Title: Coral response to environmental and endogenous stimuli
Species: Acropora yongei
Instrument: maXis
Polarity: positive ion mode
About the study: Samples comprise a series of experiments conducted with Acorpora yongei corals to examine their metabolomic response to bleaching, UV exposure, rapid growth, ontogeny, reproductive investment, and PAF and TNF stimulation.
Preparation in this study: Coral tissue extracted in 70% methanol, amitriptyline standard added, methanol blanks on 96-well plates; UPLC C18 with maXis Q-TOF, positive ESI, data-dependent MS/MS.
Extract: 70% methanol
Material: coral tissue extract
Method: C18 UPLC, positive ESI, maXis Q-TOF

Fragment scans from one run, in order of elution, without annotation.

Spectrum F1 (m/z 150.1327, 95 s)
strong (>30%): 120.0791 134.0941 135.1042
medium (5-30%): 92.8957 104.0091 106.0611 106.9771 107.0715 116.9404 118.0635 121.0884 133.0884 136.1077 148.1125
weak (<5%): 134.9384

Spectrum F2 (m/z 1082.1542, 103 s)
strong (>30%): 144.0784 161.1056 162.1148
medium (5-30%): 116.0522 117.0664 135.0539 143.0701 145.0814 200.0359 341.2397 533.4564 845.0079 855.7385 867.1463 921.9899 922.0109 954.6173 1060.0281

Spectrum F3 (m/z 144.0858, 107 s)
strong (>30%): 115.0529 117.0547 128.0460 142.0654 144.0818
medium (5-30%): 91.0518 97.9540 109.0266 115.0744 115.1342 115.9664 116.0589 116.9350 120.9415 126.9657 133.9758 134.9432 140.0439

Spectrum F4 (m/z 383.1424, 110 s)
strong (>30%): 221.0169 223.0284 239.0259
medium (5-30%): 130.0626 143.9905 145.0647 157.0105 224.0313 225.0259 230.1116 235.8803 241.0346 241.9340 271.9199 295.1961 317.1946 319.3640 331.2224

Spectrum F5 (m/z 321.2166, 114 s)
strong (>30%): 144.0791
medium (5-30%): 145.0822 146.0974 155.0294 161.1090 165.0076 167.9349 181.0482 185.9276 192.9450 210.8694 242.9009 256.8486 261.9417 262.9057 275.9287 282.9180 284.8864

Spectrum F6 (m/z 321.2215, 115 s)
strong (>30%): 144.0799 145.0841
medium (5-30%): 117.9294 123.0740 133.0814 134.9434 136.9385 161.1067 176.0567 188.9026 223.9883 230.0362 238.8915 244.9990 253.8654 263.8745 288.9077 296.3325

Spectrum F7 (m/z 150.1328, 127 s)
strong (>30%): 134.0957 135.1030
medium (5-30%): 91.0519 94.0617 95.0662 102.9523 106.0610 107.0739 116.9320 118.0634 120.0804 122.0759 122.0935 136.0596 136.1083 138.9510 150.1291
weak (<5%): 138.0844

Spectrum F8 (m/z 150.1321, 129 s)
strong (>30%): 120.0797 134.0954 135.1040 136.1045
medium (5-30%): 107.0735 110.9742 116.9320 119.0727 121.0839 122.0963 130.0136 134.9416 148.1104
weak (<5%): 137.9277

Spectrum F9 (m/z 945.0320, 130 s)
strong (>30%): 129.0532 135.0054 349.2232 482.8146 616.2324 719.7795 781.7622 843.7938

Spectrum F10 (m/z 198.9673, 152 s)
strong (>30%): 120.9549 138.9507 140.9577 156.9608 158.9675 174.9725
medium (5-30%): 114.0882 116.9072 116.9287 122.9472 124.9446 134.9407 143.9834 152.9548 157.9607 166.9640 176.9748 195.9951

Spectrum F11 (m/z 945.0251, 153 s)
strong (>30%): 132.9830 159.9647 622.8169 692.2999 734.6631 735.7856 738.7631 753.2655 767.1426 774.8347 879.7058 924.0981 925.9442 942.9418

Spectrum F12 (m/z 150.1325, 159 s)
strong (>30%): 135.1032
medium (5-30%): 91.0539 103.0513 118.0660 120.0804 120.1006 134.0949 136.1042
weak (<5%): 106.0590 107.0719 119.0734 132.0069 136.9726 148.1105

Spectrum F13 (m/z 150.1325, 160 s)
strong (>30%): 120.0802 134.0948 135.1036
medium (5-30%): 90.9799 104.0479 106.0628 107.0658 107.0803 108.0773 116.0504 116.9343 119.0692 122.0959 134.9409 134.9687 135.1284 136.1075 148.1278

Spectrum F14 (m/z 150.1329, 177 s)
strong (>30%): 134.0952 135.1035
medium (5-30%): 91.0540 107.0726 120.0807 133.0886 136.1059
weak (<5%): 102.8637 106.0655 118.0636

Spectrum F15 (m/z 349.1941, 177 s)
strong (>30%): 97.0599 110.0664 116.0697 126.0685 134.0500 136.0599 137.0762 138.1034 149.0957 156.0771 157.0258 201.1244 206.9262 210.0758 213.0864 219.9179 295.9598 339.8524

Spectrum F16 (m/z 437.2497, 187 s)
strong (>30%): 185.0954 195.1100 204.1071 211.0833 253.0386 253.1399 255.1132 283.0854 286.1743 307.1039 330.0760 351.1973 351.8764 365.4252 366.8837 368.8724 372.3896 374.1314

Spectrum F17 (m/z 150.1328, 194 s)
strong (>30%): 134.0964 135.1036
medium (5-30%): 91.0512 106.0632 115.0522 116.9310 120.0793 136.1056
weak (<5%): 92.0652 97.9876 103.0494 105.0531 105.0715 107.0967 117.0666 118.0658 121.0842 134.9363

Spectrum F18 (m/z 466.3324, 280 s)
strong (>30%): 158.0836 319.2398 337.2543 412.2852 413.2840
medium (5-30%): 105.0692 107.0825 121.1009 157.0934 161.1349 187.1094 209.1342 210.1183 213.1651 225.1682 227.1414 227.1817 338.2594

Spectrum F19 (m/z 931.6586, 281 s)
strong (>30%): 412.2858 430.2950 448.3086 466.3163 467.3193
medium (5-30%): 155.0795 256.1291 355.2568 365.1906 391.1163 431.2940 432.3084 449.3051 451.3032 463.2359 466.3630 654.2009 728.4152

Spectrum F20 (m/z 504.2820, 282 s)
strong (>30%): 153.0538 187.0670 191.0594 195.1218 229.1235 237.0197 245.1027 267.1280 281.0742 281.1242 293.1459 307.1154 380.9889 381.1598 445.2230 455.1332 486.2659 502.4519

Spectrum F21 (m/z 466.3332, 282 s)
strong (>30%): 158.0815 227.1429 319.2418 337.2522 412.2832
medium (5-30%): 159.1157 199.1475 209.1325 213.1626 227.1811 239.1797 241.1600 243.1757 295.2413 304.1895 320.2480 338.2563 413.2846

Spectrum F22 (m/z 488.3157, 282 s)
strong (>30%): 103.0413 158.0799 159.9923 283.0388 344.7935 413.2667 414.2768 415.2695 470.2845
medium (5-30%): 139.0686 197.0861 221.0969 231.0670 246.1813 292.1986 354.7834 416.3406 452.2867

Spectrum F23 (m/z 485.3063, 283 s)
strong (>30%): 123.0411 139.1085 191.0919 197.0694 218.8978 267.1534 326.1577 331.1147 339.1774 341.0492 368.9339 379.0093 404.0873 405.8054 412.2883 431.2241 483.2473 483.2770

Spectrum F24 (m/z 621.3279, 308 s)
strong (>30%): 132.9873 171.1011 178.0931 216.1384 250.0461 309.1577 349.1944 370.1881 433.2217 454.3419 460.2660 473.2376 486.2007 492.1870 508.1383 539.0374 543.3013 619.2807

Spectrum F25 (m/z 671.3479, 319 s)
strong (>30%): 107.9719 109.0624 135.1145 153.0635 159.1173 174.1373 187.1429 197.1311 213.1649 215.1782 223.0932 275.0869 369.1982 402.8925 469.0703 481.9024 494.2570 541.2592

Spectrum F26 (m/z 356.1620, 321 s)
strong (>30%): 156.0337 275.1231
medium (5-30%): 103.0374 147.0326 147.0592 149.0181 183.1246 191.0372 194.0934 205.0869 236.0340 256.1226 276.1411 280.1671 292.9038 297.1253 305.0991 305.8470

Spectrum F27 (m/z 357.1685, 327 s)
strong (>30%): 156.0354 182.0302 189.0455 194.0937 228.0556 237.0629 276.1292 293.0533
medium (5-30%): 105.0690 158.9932 168.0370 183.0196 191.0350 203.0248 299.1666 311.0667 313.1533 315.1608

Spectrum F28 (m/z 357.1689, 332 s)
strong (>30%): 156.0330 186.0989 219.0523 228.0540 237.0621 276.1293 293.0526 311.0645 315.1668
medium (5-30%): 95.0820 130.9995 177.0079 182.0309 189.0057 191.0201 195.0993 261.0341 297.0497

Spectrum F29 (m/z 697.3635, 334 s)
strong (>30%): 151.0727 155.0763 251.1267 261.1401 269.1343 277.1364 306.1175 357.1446 525.8581 535.2849 549.7452 552.2959 613.2941 648.6717 694.4208 695.3231 695.3785 695.4249

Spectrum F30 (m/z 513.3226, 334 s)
strong (>30%): 184.0726
medium (5-30%): 93.0684 104.1052 127.0758 145.0974 147.0780 147.1200 157.0953 175.1432 196.9573 291.1931 325.1085 346.0284 362.0734 376.0506 397.2509 423.3579 475.1011

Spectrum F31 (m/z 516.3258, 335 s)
strong (>30%): 184.0729
medium (5-30%): 104.1047 105.0711 105.1058 109.0951 123.0429 123.0848 124.9979 163.1386 185.0714 187.0658 187.1393 197.0240 261.0464 316.1988 367.2259 426.7092 497.2812

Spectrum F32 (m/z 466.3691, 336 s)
strong (>30%): 184.0714
medium (5-30%): 104.1043 145.0971 149.1000 149.1389 177.0215 183.0563 185.0083 194.1655 201.0587 243.2199 271.2012 280.1257 353.1534 365.2340 366.1512 449.2860 452.2056

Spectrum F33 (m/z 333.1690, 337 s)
strong (>30%): 123.1160 156.0358 217.0402 219.0517 228.0537 261.1337 293.0522 311.0628
medium (5-30%): 111.1127 139.0074 146.0199 246.0343 247.1250 258.8234 268.1819 270.9233 294.0638 324.1405

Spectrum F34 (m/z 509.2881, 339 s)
strong (>30%): 105.1144 159.1152 179.0724 181.0834 193.0865 226.0548 233.1716 245.0339 245.1991 278.1852 295.1252 315.0972 323.8476 344.8790 347.1743 347.2188 404.9846 506.3112

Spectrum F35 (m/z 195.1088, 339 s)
strong (>30%): 95.0474 121.0275
medium (5-30%): 87.0817 94.0350 97.9877 100.0731 104.9981 112.9434 115.0044 122.0256 124.0034 134.9387 149.0558 152.9601 156.9560 164.0685

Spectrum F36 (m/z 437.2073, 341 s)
strong (>30%): 121.1040 151.0462 155.0148 156.0274 191.0977 235.1328 237.1144 241.1213 253.0929 269.0600 270.1417 272.9193 277.1770 333.1645 389.2682 391.2654 403.7639 435.2457

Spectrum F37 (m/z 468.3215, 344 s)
strong (>30%): 184.0699
medium (5-30%): 96.0859 107.0844 118.1566 181.0484 181.0795 223.1020 259.0864 292.3518 307.1077 309.1234 341.2257 351.8694 360.3909 374.8674 422.9698 430.2536 450.3007

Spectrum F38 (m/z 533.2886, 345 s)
strong (>30%): 107.0452 160.0099 183.0650 192.1416 194.0936 203.0509 219.1393 237.1141 253.0989 276.1273 351.1790 357.1151 371.2164 377.8982 413.1913 415.2044 452.3596 475.2754

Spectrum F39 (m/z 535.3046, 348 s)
strong (>30%): 104.1065 533.2681
medium (5-30%): 173.1276 184.0735 185.0766 203.0499 221.1266 229.0717 294.1684 321.1953 322.1733 337.1062 361.3890 374.9175 397.1882 425.1829 434.1967 454.8096

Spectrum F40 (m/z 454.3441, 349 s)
strong (>30%): 104.1061 124.9995 166.0617 184.0727 185.0784 452.2379
medium (5-30%): 105.1088 121.0995 133.1031 173.0332 195.1046 211.0892 212.9758 215.1071 221.1531 276.1305 295.1144 377.2407

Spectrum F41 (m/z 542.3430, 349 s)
strong (>30%): 184.0742 481.2306
medium (5-30%): 102.0939 104.1028 129.1031 184.1031 185.0738 197.0693 234.9005 236.0396 258.1103 355.1245 379.9311 428.4059 429.1312 435.1382 446.2308 464.2374

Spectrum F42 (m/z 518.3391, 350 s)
strong (>30%): 184.0731
medium (5-30%): 95.0818 104.1046 124.9995 171.0779 185.0743 219.0656 277.2130 278.8856 324.9259 336.2697 359.2242 385.8433 390.8712 399.1855 405.2162 419.0453 457.2365

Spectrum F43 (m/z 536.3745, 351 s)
strong (>30%): 104.1045 132.1001 133.1022 374.0661 401.0285
medium (5-30%): 123.0798 179.1040 272.1270 289.2227 293.0053 307.1075 367.2346 419.8767 432.2163 453.2529 477.3079 517.2822 534.2690

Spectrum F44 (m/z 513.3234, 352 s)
strong (>30%): 105.0677 119.0848 133.1011 147.1158 149.1321 161.1314 171.1161 173.1294 175.1464 185.1311 231.2095 241.1940 259.2060
medium (5-30%): 107.0864 121.1000 135.1158 213.1604 260.2129

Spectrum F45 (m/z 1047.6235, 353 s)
strong (>30%): 535.2833 536.2903
medium (5-30%): 225.1425 289.1446 311.9285 516.8563 532.2957 532.7996 534.3350 536.3564 537.2937 538.7281 581.4056 618.1261
weak (<5%): 201.1269 455.2164 469.2071 788.1746

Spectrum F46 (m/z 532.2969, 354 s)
strong (>30%): 123.1206 127.0782 132.1008 171.1014 176.1097 240.0929 293.0633 311.0577 333.2039 383.1819 387.9062 392.8805 406.1903 415.8575 445.4528 454.8221 469.3413 473.2686

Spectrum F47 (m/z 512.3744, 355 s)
strong (>30%): 104.1055 132.1003
medium (5-30%): 109.0958 119.0803 133.1062 153.0883 161.1292 164.1121 174.1429 175.1444 181.0233 201.0374 213.1595 307.0945 307.8343 342.2015 419.2421 431.2749

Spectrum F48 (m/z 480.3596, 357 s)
strong (>30%): 104.1061 124.9994 184.0742
medium (5-30%): 108.0836 123.0438 123.0766 128.0157 135.0798 137.1020 140.0704 195.1049 201.9807 220.1070 240.1334 373.2051 391.0450 391.1041 425.2326

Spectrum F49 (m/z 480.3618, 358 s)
strong (>30%): 104.1059 105.1092 184.0725 377.2253
medium (5-30%): 123.0812 124.9978 126.0192 153.1224 228.8909 261.2273 291.1619 309.2457 325.2597 334.9973 364.8132 367.8948 375.2874 398.8357

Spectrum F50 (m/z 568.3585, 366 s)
strong (>30%): 184.0733
medium (5-30%): 104.1055 185.0797 443.2524 550.3306
weak (<5%): 258.1074 513.2712

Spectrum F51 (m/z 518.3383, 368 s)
strong (>30%): 146.9810 313.2741 459.2461
medium (5-30%): 137.0577 157.0808 174.0796 177.0868 184.0818 187.1511 308.0050 329.1553 331.1840 362.8587 365.1787 391.8719 431.2619 460.2585 461.2520

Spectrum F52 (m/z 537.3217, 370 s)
strong (>30%): 135.1304 140.1267 165.0512 167.0721 179.1014 195.1463 253.1464 273.0110 305.2028 351.2065 360.1338 366.0763 380.8169 407.2017 447.0419 474.2953 477.3819 505.2541

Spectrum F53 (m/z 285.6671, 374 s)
strong (>30%): 104.1100 112.9929 184.0755 210.9646 228.9670 240.0938
medium (5-30%): 111.0460 118.9197 134.0273 136.9355 139.0312 156.0327 162.9476 167.0007 167.0478 173.0469 181.0334 226.0134

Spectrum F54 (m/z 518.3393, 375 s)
strong (>30%): 104.1046 146.9800 313.2711 459.2472
medium (5-30%): 101.0029 105.1112 123.0786 149.0956 242.0334 258.2509 324.1552 361.2791 373.8469 412.0513 459.1830 460.2535 460.4163 461.2524

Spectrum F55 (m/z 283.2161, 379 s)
strong (>30%): 104.1061 112.9910 136.9289 162.9460 184.0727
medium (5-30%): 120.9312 130.0251 131.0029 150.0330 172.9158 180.9589 185.0743 194.1029 196.9748 198.9697 200.9441 242.0123 244.0351

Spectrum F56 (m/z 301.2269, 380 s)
strong (>30%): 104.1061 136.9316 139.0315 162.9450 180.9547 184.0728 192.9572 210.9684
medium (5-30%): 112.9905 118.9188 119.0846 124.9970 131.0810 157.0983 171.1192 208.0059 211.9756 241.0090

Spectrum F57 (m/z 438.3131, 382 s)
strong (>30%): 266.2831
medium (5-30%): 95.0878 125.0917 135.1121 142.0202 155.0100 158.0350 224.2361 257.0659 267.2868 268.2966 269.1709 274.3150 281.0170 284.2953 359.2472 364.2673 390.1401

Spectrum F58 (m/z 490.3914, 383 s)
strong (>30%): 104.1059 132.1012
medium (5-30%): 105.1084 106.1084 133.1093 259.0546 278.0358 313.2699 319.1800 363.2493 371.2162 393.1612 408.8747 428.3160 431.2701 432.2750 475.3368 486.9880

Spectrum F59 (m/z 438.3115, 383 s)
strong (>30%): 266.2844 267.2846 284.2907
medium (5-30%): 155.0123 179.1177 190.9519 261.1634 263.8881 268.2967 281.2507 285.3005 296.8885 307.1841 327.2337 341.2923 380.2080 387.8520 420.2813

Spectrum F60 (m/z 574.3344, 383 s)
strong (>30%): 184.0719 389.3051 390.3066
medium (5-30%): 106.0490 125.0027 131.0805 155.0123 161.1273 163.1470 173.1356 200.1407 207.1382 248.0400 299.2731 342.1421 344.8790 445.2698 447.2867

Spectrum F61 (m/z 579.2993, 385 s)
strong (>30%): 353.2636
medium (5-30%): 111.0413 123.0387 149.0197 153.0507 209.0784 237.1475 249.0036 306.1418 311.2391 341.0564 353.3197 354.2642 395.2726 415.2605 433.8931 481.3087 577.3740

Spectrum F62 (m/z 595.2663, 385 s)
strong (>30%): 184.0737 207.9976 247.0811 261.1433 264.9696 282.9740 300.9909 313.2779 314.0374 357.0222 389.3062 394.9932 414.2796 426.8045 481.3202 561.9443 579.3851 592.8436

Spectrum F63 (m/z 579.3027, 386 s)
strong (>30%): 353.2653
medium (5-30%): 115.0322 146.9650 157.0110 184.0737 249.0023 310.1043 328.6501 341.0407 354.2658 359.1305 371.1932 381.2527 460.9552 465.4311 492.2195 509.4103 577.3934

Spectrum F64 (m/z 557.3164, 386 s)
strong (>30%): 239.2372 257.2435 313.2755 314.2720
medium (5-30%): 95.0830 113.1312 139.1439 144.0411 168.0720 221.0884 221.2265 241.2357 333.3026 333.8696 349.1610 360.2024 437.2505 554.3011

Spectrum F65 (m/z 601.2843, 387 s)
strong (>30%): 93.0648 149.1007 242.1143 251.1054 255.0789 271.0027 285.1222 307.0139 309.1657 319.1872 333.6551 344.0332 346.2145 359.8474 362.1768 363.2646 373.2820 445.2729

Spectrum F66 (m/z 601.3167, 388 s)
strong (>30%): 172.1160 181.0060 251.0805 301.2047 307.1922 339.2993 342.9750 371.2157 423.0690 425.2729 427.2752 430.8534 449.2804 452.8519 467.2841 566.0065 583.2857 599.3524

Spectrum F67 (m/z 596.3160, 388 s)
strong (>30%): 207.9963 509.2637
medium (5-30%): 104.1038 119.0828 178.1099 195.0036 201.1620 248.1720 319.1769 386.9163 389.3057 390.2885 412.2891 491.2585 510.2647 517.3472 536.2632 537.2900

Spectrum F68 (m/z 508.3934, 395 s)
strong (>30%): 104.1055 184.0733
medium (5-30%): 181.1204 194.0800 199.0324 221.1203 227.0787 282.2086 290.2149 301.2172 319.2111 365.2234 368.8569 382.1653 407.7757 407.8159 447.2265 505.3206

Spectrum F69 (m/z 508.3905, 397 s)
strong (>30%): 104.1051
medium (5-30%): 105.1154 107.9656 137.0389 177.0910 184.0747 220.9343 271.8877 291.8655 366.1603 375.0370 381.0852 393.2358 404.2156 423.8093 439.2624 453.2195 464.8812

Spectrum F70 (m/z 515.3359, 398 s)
strong (>30%): 104.1037 124.9627 131.0713 155.0321 193.0836 199.1537 219.1455 279.1187 287.1555 313.2698 315.1890 325.0950 347.2150 359.1924 402.0381 427.1635 459.2824 512.3385

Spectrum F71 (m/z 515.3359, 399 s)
strong (>30%): 104.1063 146.9770 164.1526 236.9029 239.0612 277.0675 284.8969 303.1566 331.8615 359.2359 365.2090 381.1514 383.8253 415.9877 438.2620 457.2705 496.1656 499.3536

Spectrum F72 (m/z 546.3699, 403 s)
strong (>30%): 146.9805 487.2763
medium (5-30%): 113.1376 156.1834 175.1465 194.1101 198.0786 271.9917 329.1900 341.3035 342.3029 358.8762 363.2845 371.2222 373.2150 401.8728 487.0561 488.2822

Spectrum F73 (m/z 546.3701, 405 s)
strong (>30%): 146.9803 487.2787
medium (5-30%): 147.9849 151.0658 207.1039 218.0568 224.0634 239.0706 263.1645 322.8777 341.3022 357.1945 363.2873 364.3881 373.1397 473.2953 488.2699 489.2826

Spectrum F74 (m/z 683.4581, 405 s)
strong (>30%): 152.0949 179.1070 192.1198 214.1220 337.2380 346.8628 351.1981 355.1438 367.1743 371.2104 373.2358 377.2684 405.2008 411.8419 499.2115 499.2693 546.3364 681.3235
